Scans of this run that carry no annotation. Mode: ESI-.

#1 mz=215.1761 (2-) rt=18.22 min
Vs (above 70% of base peak): 125.8725
M (10-30%): 157.8627,182.8596
W (below 10%): 61.9873,122.8939,126.8803,159.0424,166.9922,170.8703,194.9872,219.1035

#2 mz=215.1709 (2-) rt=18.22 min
Vs (above 70% of base peak): 125.8724
M (10-30%): 157.8626,182.8592
W (below 10%): 122.8933,126.8801,159.0417,166.9923,170.8701,186.8976,194.9875,219.1082

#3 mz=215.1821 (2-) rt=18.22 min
Vs (above 70% of base peak): 125.8725
M (10-30%): 157.8626,182.8591
W (below 10%): 61.9874,122.8936,126.8802,159.0423,170.8704,186.8978,194.9876,219.0786

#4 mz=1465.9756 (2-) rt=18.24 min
Vs (above 70% of base peak): 173.6814,175.9462,183.4827,256.1563,272.7260,433.6664,669.2499,1116.0322

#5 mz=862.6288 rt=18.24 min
Vs (above 70% of base peak): 213.0145
S (30-70%): 435.0234
M (10-30%): 347.0121,367.0177,387.0248
W (below 10%): 60.9332,193.0082,327.0067,405.0128,407.0298,434.0286,579.0517,580.0522,629.0424,649.0513,650.0565,682.0467

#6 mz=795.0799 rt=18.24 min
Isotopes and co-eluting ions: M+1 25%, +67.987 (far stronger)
Vs (above 70% of base peak): 60.9405,712.3694,795.0781
S (30-70%): 59.9805,323.1440,680.9122
M (10-30%): 166.0128

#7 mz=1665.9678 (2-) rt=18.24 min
Vs (above 70% of base peak): 301.7089
S (30-70%): 128.4362,242.9838,323.7971,708.1075,712.4906,712.6372,891.3312
M (10-30%): 114.7129,127.4552,241.1315

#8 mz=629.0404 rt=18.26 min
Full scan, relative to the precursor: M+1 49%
Vs (above 70% of base peak): 629.0395
W (below 10%): 77.0110,91.0200,126.0316,309.8699,328.7661,481.0047,521.0226,609.0329

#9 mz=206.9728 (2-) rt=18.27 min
Vs (above 70% of base peak): 162.9825
S (30-70%): 118.9922,127.8695
M (10-30%): 125.8725,159.8597,162.8385,163.8465,164.8951,174.8606,206.9714
W (below 10%): 61.9873,75.0023,99.9250,126.8731,140.9951,157.8625,161.8848,166.9925,186.9996,217.0062,217.0326

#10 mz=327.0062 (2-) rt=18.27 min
Vs (above 70% of base peak): 327.0058
M (10-30%): 216.3996,306.9985
W (below 10%): 60.7068,60.7097,73.7601,82.2949,191.6149,216.4263,240.9892,286.9910,301.6604,311.0833

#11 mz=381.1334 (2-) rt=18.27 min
Vs (above 70% of base peak): 381.1338
M (10-30%): 154.0526,240.0660
W (below 10%): 56.6959,60.9320,60.9350,65.2272,98.1955,127.7823,132.1490,208.0751,301.6548,339.5194,340.9858

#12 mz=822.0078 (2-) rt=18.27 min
Vs (above 70% of base peak): 60.9284,60.9319,701.5217
S (30-70%): 81.4816,94.5450,125.7945,207.2368,263.5350,278.7794,288.4225

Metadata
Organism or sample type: Danio rerio
Acquired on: Thermo Q Exactive HF-X Orbitrap
Study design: Lipidomics of skeletal muscle from zebrafish lacking Tango2, a gene mutated in human episodic rhabdomyolysis, compared with wild-type siblings. The study asks how Tango2 deficiency alters glycerolipid composition at the basal state.
Material: muscle
Time: 4 weeks
Genotype: tango2 mutant
Method: reversed phase C18, positive/negative switching, lipidomics
This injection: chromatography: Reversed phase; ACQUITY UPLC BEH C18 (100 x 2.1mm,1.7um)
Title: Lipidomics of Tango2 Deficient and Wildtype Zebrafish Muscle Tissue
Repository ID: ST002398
